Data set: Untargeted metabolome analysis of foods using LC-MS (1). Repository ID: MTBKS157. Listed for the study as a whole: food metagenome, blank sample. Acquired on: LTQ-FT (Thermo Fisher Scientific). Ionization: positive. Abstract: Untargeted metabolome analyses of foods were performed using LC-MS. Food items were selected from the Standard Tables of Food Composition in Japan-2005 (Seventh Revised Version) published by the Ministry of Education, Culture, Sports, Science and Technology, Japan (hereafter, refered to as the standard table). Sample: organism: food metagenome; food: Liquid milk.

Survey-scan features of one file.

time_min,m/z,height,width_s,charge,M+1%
11.68,690.482,1.1e5,11,-,-
11.68,614.738,9.0e4,64,-,-
11.68,847.296,8.4e4,23,-,-
11.68,667.187,8.4e4,33,1,26
11.68,517.715,8.2e4,69,-,-
11.68,612.644,8.1e4,65,-,-
11.68,967.417,7.4e4,65,-,-
11.68,677.020,7.3e4,65,-,-
11.68,959.672,6.8e4,67,-,-
11.68,424.918,6.1e4,11,-,-
11.68,610.563,5.3e4,64,-,-
11.68,360.150,5.0e4,9,-,-
11.68,1122.353,4.9e4,66,-,-
11.68,1125.867,4.8e4,65,-,-
11.68,973.329,4.3e4,18,1,43
11.68,502.174,4.1e4,6,-,-
11.68,992.343,4.0e4,21,-,-
11.68,479.848,3.8e4,64,-,-
11.68,326.116,3.6e4,12,-,-
11.68,482.099,3.5e4,64,-,-
11.68,671.960,3.5e4,64,-,-
11.68,689.615,3.2e4,30,-,-
11.68,450.504,2.8e4,65,-,-
11.68,680.915,2.6e4,24,-,-
11.71,690.467,1.1e5,6,-,-
11.71,394.559,6.0e4,11,-,-
11.71,424.909,5.3e4,7,-,-
11.71,811.274,4.6e4,20,-,-
11.71,502.163,3.7e4,9,-,-
11.71,480.489,3.1e4,65,-,-
11.71,518.088,2.8e4,68,-,-
11.71,1008.295,2.8e4,12,-,-
11.73,505.177,3.0e5,32,1,21
11.73,487.167,1.5e5,26,1,23
11.73,613.751,1.0e5,6,-,-
11.73,137.051,6.6e4,12,-,-
11.73,552.378,6.6e4,9,-,-
11.73,685.182,5.8e4,13,-,-
11.73,675.747,5.6e4,68,-,-
11.73,966.117,3.8e4,24,-,-
11.73,483.721,3.8e4,65,-,-
11.73,751.769,3.3e4,10,-,-
11.73,162.112,3.0e4,12,-,-
11.73,1360.477,2.9e4,29,-,-
11.73,432.172,2.7e4,9,-,-
11.75,325.113,2.7e5,24,-,-
11.75,552.412,7.3e4,13,-,-
11.75,384.150,6.7e4,12,1,19
11.75,814.285,5.9e4,12,1,25
11.75,673.217,5.7e4,64,-,-
11.75,847.065,5.1e4,64,-,-
11.75,563.833,4.9e4,72,-,-
11.75,685.165,3.9e4,24,1,32
11.75,645.185,2.9e4,24,-,-
11.75,668.189,2.6e4,10,-,-
11.78,442.104,6.0e4,7,-,-
11.78,705.187,4.8e4,15,-,-
11.78,666.178,4.2e4,16,-,-
11.78,1418.471,3.6e4,17,2,129
11.78,394.575,3.1e4,5,-,-
11.80,832.296,4.2e4,17,-,-
11.80,162.113,3.3e4,10,-,-
11.80,603.154,3.1e4,31,-,-
11.83,920.668,3.7e4,12,-,-
11.83,497.127,2.7e4,12,-,-
11.86,690.523,7.3e4,9,-,-
11.86,765.209,7.1e4,16,-,-
11.86,613.800,7.0e4,11,-,-
11.86,789.166,4.7e4,17,-,-
11.86,552.422,4.5e4,9,-,-
11.86,423.090,3.8e4,12,-,-
11.86,424.943,3.8e4,9,-,-
11.86,1125.339,3.8e4,18,-,-
11.86,394.591,3.2e4,7,-,-
11.86,326.116,2.7e4,7,-,-
11.88,394.585,3.6e4,8,-,-
11.88,723.147,3.4e4,37,1,32
11.88,502.198,2.7e4,9,-,-
11.91,644.181,1.1e5,26,-,-
11.91,723.170,8.0e4,62,-,-
11.91,712.201,3.0e4,17,-,-
11.91,883.260,2.8e4,23,2,76
11.96,263.146,4.4e4,4,-,-
11.96,1065.315,3.9e4,60,1,41
11.98,709.228,2.7e4,27,1,25
12.01,738.152,9.3e4,13,1,20
12.01,263.146,7.1e4,8,-,-
12.01,836.131,2.8e4,11,-,-
12.06,586.209,2.8e5,12,1,19
12.06,310.114,8.4e4,10,1,27
12.06,512.149,3.0e4,10,-,-
12.08,249.156,7.9e4,11,-,-
12.11,613.780,3.8e4,17,-,-
12.11,446.187,3.4e4,12,1,19
12.11,789.137,3.0e4,24,-,-
12.16,504.193,8.2e4,14,1,18
12.18,652.230,3.9e5,15,1,23
12.18,384.150,8.0e4,15,1,16
12.21,310.113,3.1e5,14,1,12
12.21,690.186,1.3e5,17,1,22
12.21,668.233,6.5e4,6,-,-
12.21,222.096,4.7e4,11,-,-
12.21,348.069,2.7e4,9,-,-
12.23,325.113,5.1e4,18,-,-
12.26,519.178,3.2e4,14,1,16
12.31,775.137,6.4e4,29,-,-
12.31,458.187,5.4e4,17,1,20
12.31,725.192,5.3e4,11,-,-
12.31,668.234,4.6e4,14,-,-
12.42,709.227,2.7e4,22,-,-
12.44,222.097,3.6e5,15,1,7
12.44,443.187,2.0e5,12,1,18
12.44,222.096,1.4e5,15,1,18
12.44,725.192,5.5e4,9,-,-
12.44,654.110,4.5e4,19,1,20
12.44,837.138,4.2e4,80,1,32
12.44,690.534,3.4e4,36,-,-
12.44,716.111,2.6e4,20,1,25
12.44,617.125,2.6e4,20,1,29
12.47,586.195,1.8e5,20,1,22
12.47,591.173,3.6e4,14,2,53
12.49,481.143,8.0e4,12,1,15
12.49,260.053,6.8e4,17,1,8
12.49,465.169,5.4e4,12,1,16
12.49,613.809,3.5e4,17,-,-
12.49,690.524,3.4e4,14,-,-
12.49,651.686,3.4e4,19,2,61
12.52,602.169,3.0e5,17,1,18
12.54,613.800,3.1e4,23,-,-
12.57,702.267,1.8e5,86,1,24
12.57,383.077,3.6e4,50,-,-
12.62,403.156,2.6e5,19,1,12
12.62,501.168,3.8e4,19,-,-
12.65,797.129,3.1e4,22,-,-
12.68,570.214,3.5e4,13,1,19
12.68,455.189,2.6e4,11,1,29
12.78,325.113,3.2e4,42,-,-
12.78,222.097,3.0e4,11,-,-
12.81,365.105,7.3e4,81,-,-
12.83,712.199,3.2e4,16,1,27
12.86,360.150,8.4e4,73,-,-
12.96,634.219,5.0e4,11,1,26
12.96,292.103,2.9e4,10,1,14
13.02,370.083,3.1e4,40,-,-
13.05,712.200,3.5e4,26,1,34
13.16,541.141,5.2e4,34,1,14
13.27,738.151,7.8e4,34,1,36
13.29,460.202,2.8e5,11,1,15
13.32,443.048,3.4e4,11,1,12
13.35,553.060,3.0e4,10,1,24
13.35,552.052,2.6e4,8,-,-
13.37,588.061,2.2e5,9,-,-
13.37,930.178,4.2e4,13,-,-
13.37,542.056,2.6e4,13,-,-
13.37,496.166,2.6e4,9,-,-
13.40,589.069,1.9e5,7,1,20
13.40,519.166,6.7e4,6,-,-
13.40,931.184,5.1e4,13,1,29
13.40,690.523,4.4e4,6,-,-
13.40,424.943,2.6e4,13,-,-
13.42,204.122,2.8e5,7,1,15
13.42,613.787,5.3e4,12,-,-
13.42,690.507,5.1e4,17,-,-
13.42,683.919,4.1e4,7,-,-
13.42,308.091,4.0e4,6,-,-
13.42,851.947,4.0e4,6,-,-
13.42,789.147,3.6e4,15,-,-
13.42,446.565,3.5e4,6,3,50
13.42,210.061,3.2e4,4,-,-
13.42,552.407,3.1e4,18,-,-
13.42,394.580,2.8e4,13,-,-
13.42,329.006,2.8e4,15,-,-
13.42,230.989,2.7e4,4,-,-
13.45,361.062,2.7e5,7,1,9
13.45,606.001,2.6e5,7,1,58
13.45,511.151,1.6e5,9,1,23
13.45,774.029,7.5e4,6,-,-
13.45,966.056,7.0e4,6,-,-
13.45,230.989,7.0e4,10,-,-
13.45,690.495,6.5e4,7,-,-
13.45,613.777,5.9e4,7,-,-
13.45,843.093,5.9e4,10,-,-
13.45,964.821,5.6e4,10,-,-
13.45,330.059,5.1e4,6,-,-
13.45,614.738,5.1e4,10,-,-
13.45,562.950,5.1e4,10,-,-
13.45,587.193,4.9e4,10,1,27
13.45,962.240,4.9e4,10,-,-
13.45,517.715,4.9e4,10,-,-
13.45,750.201,4.8e4,10,-,-
13.45,562.070,4.8e4,10,-,-
13.45,612.644,4.5e4,10,-,-
13.45,747.085,4.5e4,9,-,-
13.45,210.061,4.5e4,7,-,-
13.45,519.210,4.3e4,10,1,27
13.45,748.640,4.3e4,9,-,-
13.45,959.673,4.1e4,10,-,-
13.45,677.019,4.1e4,10,-,-
13.45,552.399,4.1e4,10,-,-
13.45,1120.605,4.0e4,10,-,-
